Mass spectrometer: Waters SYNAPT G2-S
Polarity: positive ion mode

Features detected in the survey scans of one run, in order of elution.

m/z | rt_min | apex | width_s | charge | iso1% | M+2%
321.240 | 9.05 | 6.4e2 | 45 | - | - | -
383.183 | 9.05 | 6.2e2 | 36 | - | - | -
453.165 | 9.05 | 2.7e2 | 48 | - | - | -
419.277 | 9.11 | 3.2e3 | 12 | - | - | -
550.431 | 9.11 | 1.8e3 | 20 | 1 | 32 | -
247.244 | 9.11 | 3.6e2 | 28 | - | - | -
357.147 | 9.11 | 2.4e2 | 53 | - | - | -
281.172 | 9.11 | 2.0e2 | 33 | - | - | -
366.240 | 9.16 | 3.0e3 | 12 | - | - | -
311.218 | 9.16 | 2.1e3 | 20 | - | - | -
349.234 | 9.16 | 6.4e2 | 40 | - | - | -
575.411 | 9.16 | 4.5e2 | 35 | - | - | -
399.214 | 9.24 | 1.2e3 | 17 | - | - | -
415.191 | 9.24 | 7.3e2 | 17 | - | - | -
307.225 | 9.24 | 6.8e2 | 20 | - | - | -
305.245 | 9.30 | 1.0e3 | 25 | - | - | -
181.072 | 9.30 | 3.9e2 | 60 | - | - | -
310.202 | 9.30 | 2.9e2 | 96 | - | - | -
162.114 | 9.30 | 2.8e2 | 40 | - | - | -
385.292 | 9.38 | 2.9e3 | 17 | 1 | 26 | -
447.271 | 9.38 | 2.6e3 | 13 | - | - | -
429.319 | 9.38 | 1.7e3 | 17 | - | - | -
473.345 | 9.38 | 1.1e3 | 17 | - | - | -
622.469 | 9.38 | 7.6e2 | 24 | - | - | -
138.105 | 9.38 | 4.2e2 | 28 | - | - | -
243.884 | 9.38 | 2.9e2 | 88 | - | - | -
365.105 | 9.38 | 2.4e2 | 37 | - | - | -
317.210 | 9.38 | 2.0e2 | 28 | - | - | -
320.864 | 9.44 | 6.9e2 | 101 | - | - | -
427.246 | 9.44 | 6.8e2 | 40 | - | - | -
226.160 | 9.44 | 6.3e2 | 78 | - | - | -
220.112 | 9.44 | 5.3e2 | 120 | - | - | -
104.071 | 9.44 | 5.1e2 | 33 | - | - | -
138.055 | 9.44 | 4.8e2 | 48 | - | - | -
339.158 | 9.44 | 3.4e2 | 68 | - | - | -
274.172 | 9.44 | 3.1e2 | 37 | - | - | -
100.076 | 9.44 | 2.2e2 | 93 | - | - | -
373.233 | 9.52 | 2.8e3 | 15 | - | - | -
171.150 | 9.52 | 2.3e3 | 256 | - | - | -
114.067 | 9.52 | 1.4e3 | 60 | - | - | -
473.321 | 9.52 | 1.3e3 | 17 | - | - | -
351.253 | 9.52 | 1.3e3 | 15 | - | - | -
595.342 | 9.52 | 7.3e2 | 17 | - | - | -
319.262 | 9.52 | 7.0e2 | 28 | - | - | -
331.207 | 9.52 | 6.5e2 | 32 | - | - | -
329.230 | 9.52 | 5.9e2 | 88 | - | - | -
137.071 | 9.52 | 5.0e2 | 133 | - | - | -
581.329 | 9.52 | 3.9e2 | 20 | - | - | -
311.223 | 9.52 | 3.8e2 | 37 | - | - | -
489.195 | 9.52 | 3.5e2 | 76 | - | - | -
164.931 | 9.52 | 3.0e2 | 48 | - | - | -
317.136 | 9.52 | 2.5e2 | 28 | - | - | -
339.251 | 9.58 | 1.6e3 | 24 | - | - | -
187.127 | 9.58 | 1.2e3 | 269 | - | - | -
345.239 | 9.58 | 6.8e2 | 33 | - | - | -
289.156 | 9.58 | 5.8e2 | 88 | - | - | -
136.022 | 9.58 | 5.7e2 | 65 | - | - | -
242.848 | 9.58 | 5.4e2 | 70 | - | - | -
195.123 | 9.58 | 4.2e2 | 76 | - | - | -
621.273 | 9.58 | 4.1e2 | 15 | - | - | -
401.148 | 9.58 | 4.0e2 | 76 | - | - | -
488.871 | 9.58 | 3.6e2 | 37 | - | - | -
391.283 | 9.58 | 3.3e2 | 24 | - | - | -
381.260 | 9.58 | 3.0e2 | 57 | - | - | -
151.098 | 9.58 | 2.9e2 | 52 | - | - | -
758.220 | 9.58 | 2.5e2 | 68 | - | - | -
349.184 | 9.58 | 2.5e2 | 32 | - | - | -
371.256 | 9.64 | 2.9e3 | 24 | - | - | -
184.889 | 9.64 | 2.7e3 | 105 | - | - | -
415.281 | 9.64 | 9.2e2 | 15 | - | - | -
326.379 | 9.64 | 7.7e2 | 61 | - | - | -
353.210 | 9.64 | 6.9e2 | 24 | - | - | -
459.307 | 9.64 | 6.7e2 | 25 | - | - | -
427.302 | 9.64 | 6.7e2 | 32 | - | - | -
160.097 | 9.64 | 5.9e2 | 48 | - | - | -
304.300 | 9.64 | 4.9e2 | 136 | - | - | -
167.086 | 9.64 | 4.8e2 | 45 | - | - | -
152.022 | 9.64 | 4.6e2 | 121 | - | - | -
471.325 | 9.64 | 4.4e2 | 20 | - | - | -
232.811 | 9.64 | 4.3e2 | 28 | - | - | -
132.080 | 9.64 | 3.4e2 | 43 | - | - | -
190.110 | 9.64 | 3.2e2 | 20 | - | - | -
430.245 | 9.64 | 3.2e2 | 35 | - | - | -
705.511 | 9.64 | 3.1e2 | 65 | - | - | -
178.134 | 9.64 | 2.8e2 | 25 | - | - | -
282.279 | 9.72 | 2.0e3 | 20 | - | - | -
369.261 | 9.72 | 1.3e3 | 17 | - | - | -
393.300 | 9.72 | 6.1e2 | 32 | - | - | -
112.896 | 9.72 | 5.1e2 | 141 | - | - | -
236.998 | 9.72 | 5.0e2 | 53 | - | - | -
343.172 | 9.72 | 4.8e2 | 105 | - | - | -
351.156 | 9.72 | 4.5e2 | 32 | - | - | -
152.119 | 9.72 | 4.0e2 | 48 | - | - | -
269.210 | 9.72 | 3.6e2 | 124 | - | - | -
401.155 | 9.72 | 2.9e2 | 33 | - | - | -
692.834 | 9.72 | 2.2e2 | 37 | - | - | -
200.863 | 9.78 | 1.9e3 | 70 | - | - | -
250.179 | 9.78 | 1.8e3 | 17 | - | - | -
282.222 | 9.78 | 1.4e3 | 85 | - | - | -
216.837 | 9.78 | 8.4e2 | 76 | - | - | -
